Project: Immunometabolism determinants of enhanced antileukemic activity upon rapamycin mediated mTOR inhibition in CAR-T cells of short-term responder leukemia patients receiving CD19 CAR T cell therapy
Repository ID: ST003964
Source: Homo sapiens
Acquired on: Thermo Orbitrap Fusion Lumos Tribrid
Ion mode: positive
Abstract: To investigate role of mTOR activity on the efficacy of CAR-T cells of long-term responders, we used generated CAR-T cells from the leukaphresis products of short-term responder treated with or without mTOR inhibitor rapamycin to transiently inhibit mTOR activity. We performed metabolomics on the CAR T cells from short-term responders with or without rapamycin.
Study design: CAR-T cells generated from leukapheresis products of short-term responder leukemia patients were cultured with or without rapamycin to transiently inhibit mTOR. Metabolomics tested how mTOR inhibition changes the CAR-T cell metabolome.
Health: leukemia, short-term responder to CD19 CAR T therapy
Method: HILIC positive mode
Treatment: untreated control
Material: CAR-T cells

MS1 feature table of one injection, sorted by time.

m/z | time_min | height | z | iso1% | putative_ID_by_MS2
74.0964 | 5.69 | 1.4e7 | - | - |
86.0600 | 5.71 | 2.3e6 | - | - | C4H8NO+
130.1590 | 5.72 | 1.8e6 | - | - |
121.9661 | 5.73 | 1.6e6 | - | - |
138.0491 | 5.73 | 1.4e6 | - | - |
758.5690 | 5.74 | 4.0e6 | - | - | PC 34:2, C42H80NO8P [M+H]+
86.0600 | 5.77 | 2.6e6 | - | - | C4H8NO+
732.5536 | 5.80 | 5.5e6 | 1 | 42 |
74.0964 | 5.80 | 1.4e7 | 1 | 5 |
122.0964 | 5.80 | 4.5e6 | - | - | C8H12N+
746.5688 | 5.80 | 1.6e6 | 1 | 47 |
130.1590 | 5.81 | 1.9e6 | - | - |
102.1278 | 5.87 | 9.3e6 | - | - |
768.5532 | 5.87 | 4.0e6 | 1 | 47 |
125.1073 | 5.87 | 3.0e6 | - | - | C7H13N2+
124.0869 | 5.87 | 2.2e6 | - | - |
121.9661 | 5.89 | 1.6e6 | - | - |
103.9553 | 5.89 | 1.6e6 | - | - |
734.5687 | 5.97 | 5.3e6 | - | - |
102.1277 | 5.99 | 1.9e7 | - | - | C6H16N+
735.5724 | 6.00 | 2.2e6 | - | - |
124.0869 | 6.01 | 2.2e6 | - | - |
74.0964 | 6.03 | 1.5e7 | - | - |
103.1310 | 6.03 | 1.6e6 | - | - |
692.5587 | 6.06 | 1.5e6 | 1 | 45 | PC O-30:0, C38H78NO7P [M+H]+
86.0600 | 6.07 | 3.2e6 | - | - | C4H8NO+
74.0965 | 6.10 | 1.5e7 | 1 | 5 |
124.0869 | 6.12 | 2.2e6 | - | - |
707.5414 | 6.12 | 1.7e6 | - | - |
102.1278 | 6.13 | 3.0e7 | 1 | 7 | C6H16N+
74.0964 | 6.13 | 1.6e7 | - | - |
706.5379 | 6.19 | 4.1e6 | - | - | PC 30:0, C38H76NO8P [M+H]+
102.1278 | 6.29 | 2.6e7 | 1 | 6 | C6H16N+
74.0964 | 6.29 | 1.6e7 | - | - |
121.9661 | 6.31 | 1.5e6 | - | - |
74.0964 | 6.34 | 1.5e7 | - | - |
74.0964 | 6.37 | 1.7e7 | - | - |
746.5681 | 6.38 | 1.9e6 | 1 | 47 |
744.5533 | 6.39 | 2.6e6 | 1 | 46 |
103.1310 | 6.42 | 2.1e6 | - | - |
102.1277 | 6.47 | 3.5e7 | - | - | C6H16N+
121.9661 | 6.49 | 1.4e6 | - | - |
160.0604 | 6.53 | 2.6e6 | - | - | C6H10NO4+
86.0600 | 6.57 | 2.5e6 | - | - | C4H8NO+
124.0869 | 6.59 | 2.1e6 | - | - |
103.1310 | 6.60 | 2.6e6 | - | - |
718.5376 | 6.62 | 1.5e6 | 1 | 47 | C39H77NO8P+
122.0964 | 6.63 | 4.1e6 | - | - | C8H12N+
74.0964 | 6.65 | 1.8e7 | - | - |
103.1310 | 6.65 | 2.9e6 | - | - |
102.1277 | 6.68 | 4.3e7 | 1 | 7 | C6H16N+
86.0600 | 6.71 | 2.0e6 | - | - | C4H8NO+
120.0808 | 6.72 | 1.4e6 | - | - |
122.0964 | 6.75 | 4.1e6 | - | - | C8H12N+
74.0965 | 6.79 | 2.0e7 | 1 | 5 |
102.1278 | 6.83 | 4.0e7 | 1 | 0 | C6H16N+
74.0964 | 6.83 | 1.9e7 | 1 | 5 |
125.1073 | 6.83 | 2.9e6 | - | - | C7H13N2+
102.1277 | 6.85 | 4.4e7 | - | - | C6H16N+
74.0964 | 6.85 | 2.1e7 | 1 | 5 |
130.1590 | 6.86 | 2.1e6 | - | - |
86.0600 | 6.86 | 1.6e6 | - | - | C4H8NO+
159.0764 | 6.95 | 2.5e6 | - | - |
124.0869 | 6.95 | 2.4e6 | - | - |
74.0964 | 6.96 | 1.9e7 | 1 | 5 |
103.1311 | 6.97 | 2.9e6 | 1 | 4 |
122.0964 | 7.00 | 3.3e6 | - | - | C8H12N+
120.0808 | 7.00 | 3.0e6 | - | - |
103.1310 | 7.01 | 3.0e6 | 1 | 4 |
125.1073 | 7.01 | 2.8e6 | - | - | C7H13N2+
83.0604 | 7.02 | 2.0e6 | - | - |
102.1278 | 7.05 | 4.2e7 | - | - | C6H16N+
122.0964 | 7.05 | 3.2e6 | - | - | C8H12N+
120.0808 | 7.06 | 3.0e6 | - | - |
158.1539 | 7.06 | 2.7e6 | 1 | 11 |
103.1310 | 7.08 | 2.6e6 | - | - |
105.0658 | 7.09 | 5.6e6 | 1 | 2 | C3H9N2O2+
87.0553 | 7.09 | 5.2e6 | 1 | 3 | C3H7N2O+
88.0505 | 7.10 | 2.6e6 | - | - |
74.0964 | 7.11 | 1.1e7 | - | - |
124.0869 | 7.11 | 1.7e6 | - | - |
124.0869 | 7.18 | 1.6e6 | - | - |
703.5743 | 7.25 | 5.0e6 | 1 | 46 |
136.0950 | 7.28 | 1.5e6 | - | - |
105.0658 | 7.32 | 1.7e6 | - | - | C3H9N2O2+
86.0964 | 7.34 | 1.6e6 | - | - |
118.1226 | 7.36 | 1.1e7 | - | - | C6H16NO+
181.0286 | 7.39 | 1.9e6 | - | - |
199.0012 | 7.40 | 4.5e6 | 1 | 6 |
140.0019 | 7.44 | 1.9e6 | 1 | 6 |
146.9804 | 7.45 | 2.7e6 | - | - |
144.9822 | 7.48 | 6.2e6 | - | - |
146.9804 | 7.49 | 2.7e6 | - | - |
186.2217 | 7.50 | 2.3e6 | 1 | 14 | C12H28N+
233.0544 | 7.55 | 3.5e6 | - | - |
235.0499 | 7.55 | 1.4e6 | - | - |
74.0964 | 7.61 | 3.8e6 | - | - |
130.1590 | 7.62 | 2.0e6 | - | - |
83.0604 | 7.77 | 1.7e6 | - | - |
130.1590 | 7.85 | 1.5e6 | - | - |
